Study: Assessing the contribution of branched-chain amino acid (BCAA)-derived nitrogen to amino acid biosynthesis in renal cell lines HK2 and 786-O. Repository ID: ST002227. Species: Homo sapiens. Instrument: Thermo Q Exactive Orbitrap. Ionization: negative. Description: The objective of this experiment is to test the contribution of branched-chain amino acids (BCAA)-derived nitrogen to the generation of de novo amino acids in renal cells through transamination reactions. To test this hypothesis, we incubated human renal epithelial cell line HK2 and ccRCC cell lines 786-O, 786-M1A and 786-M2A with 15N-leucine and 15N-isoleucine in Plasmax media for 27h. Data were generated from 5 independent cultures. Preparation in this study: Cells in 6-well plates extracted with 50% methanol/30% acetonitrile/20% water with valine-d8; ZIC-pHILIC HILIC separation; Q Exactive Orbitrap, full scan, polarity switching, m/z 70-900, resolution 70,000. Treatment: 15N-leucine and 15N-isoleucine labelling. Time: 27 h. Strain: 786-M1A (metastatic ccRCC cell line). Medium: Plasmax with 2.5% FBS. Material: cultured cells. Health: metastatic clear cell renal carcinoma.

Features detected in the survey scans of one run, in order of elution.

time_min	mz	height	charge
5.13	84.009	3.7e5	-
5.13	95.980	3.6e5	-
5.13	174.954	2.8e5	-
5.13	107.934	2.7e5	-
5.13	377.047	1.6e5	-
5.15	123.902	7.4e5	-
5.15	154.947	7.4e5	-
5.17	180.033	8.8e4	-
5.17	117.055	7.0e4	-
5.17	109.052	5.8e4	-
5.17	411.089	5.4e4	-
5.19	121.029	6.7e5	-
5.19	90.971	2.5e5	-
5.19	183.015	6.9e4	-
5.23	156.066	8.1e4	-
5.23	219.143	5.1e4	-
5.26	123.902	6.8e5	-
5.26	105.936	5.9e5	-
5.26	144.045	4.9e4	-
5.28	116.928	5.0e5	-
5.28	145.123	2.2e5	-
5.28	105.019	2.0e5	-
5.30	84.009	3.2e5	-
5.30	96.977	2.5e5	-
5.30	76.970	2.4e5	-
5.30	78.919	2.1e5	-
5.30	121.066	5.0e4	-
5.32	80.917	2.8e5	-
5.34	192.911	5.0e4	-
5.36	105.936	5.0e5	-
5.36	272.883	1.9e5	-
5.38	117.068	1.7e5	-
5.38	312.914	8.8e4	-
5.38	223.028	6.6e4	-
5.41	95.980	3.4e5	-
5.41	140.919	2.7e5	-
5.43	155.071	6.6e4	-
5.45	117.069	2.1e5	-
5.47	78.919	5.5e5	-
5.47	222.764	4.2e5	-
5.47	103.999	4.1e5	-
5.47	76.970	2.4e5	-
5.47	243.062	1.3e5	-
5.47	146.082	8.1e4	-
5.49	80.917	7.1e5	-
5.49	116.928	4.8e5	-
5.49	84.009	3.5e5	-
5.49	135.030	3.1e5	-
5.49	220.766	1.8e5	-
5.49	251.780	9.4e4	-
5.49	226.760	7.8e4	-
5.51	121.029	6.1e5	-
5.51	90.971	2.4e5	-
5.51	400.867	9.1e4	-
5.51	160.849	8.8e4	-
5.51	168.050	8.1e4	-
5.51	222.914	5.6e4	-
5.53	224.762	3.4e5	-
5.53	334.896	1.6e5	-
5.53	249.781	1.5e5	-
5.53	247.783	9.8e4	-
5.53	255.881	8.3e4	-
5.53	158.851	7.0e4	-
5.56	258.782	1.8e5	-
5.56	268.924	5.7e4	-
5.56	408.838	4.9e4	-
5.58	171.847	3.5e5	-
5.58	300.008	2.2e5	1
5.58	260.780	1.2e5	-
5.58	256.784	1.0e5	-
5.60	330.861	3.4e5	1
5.60	117.068	2.4e5	-
5.60	258.982	1.3e5	-
5.60	260.980	1.2e5	-
5.62	333.858	6.2e4	-
5.62	266.740	4.9e4	-
5.64	140.919	5.3e5	-
5.64	290.036	1.2e5	-
5.64	200.053	4.8e4	-
5.66	78.919	6.9e5	-
5.66	142.917	5.4e5	-
5.66	103.999	4.1e5	-
5.66	223.133	8.9e4	-
5.66	269.745	7.7e4	-
5.66	267.747	7.3e4	-
5.66	256.878	6.7e4	-
5.66	314.848	5.4e4	-
5.68	121.029	6.5e5	-
5.68	129.092	5.6e5	-
5.68	214.832	3.5e5	-
5.68	163.896	3.1e5	-
5.68	76.970	2.2e5	-
5.68	182.824	1.3e5	-
5.68	93.019	1.2e5	-
5.68	253.883	8.3e4	-
5.68	255.132	6.2e4	-
5.68	208.104	6.0e4	-
5.71	146.966	4.5e5	-
5.71	165.894	3.5e5	-
5.71	117.069	3.1e5	-
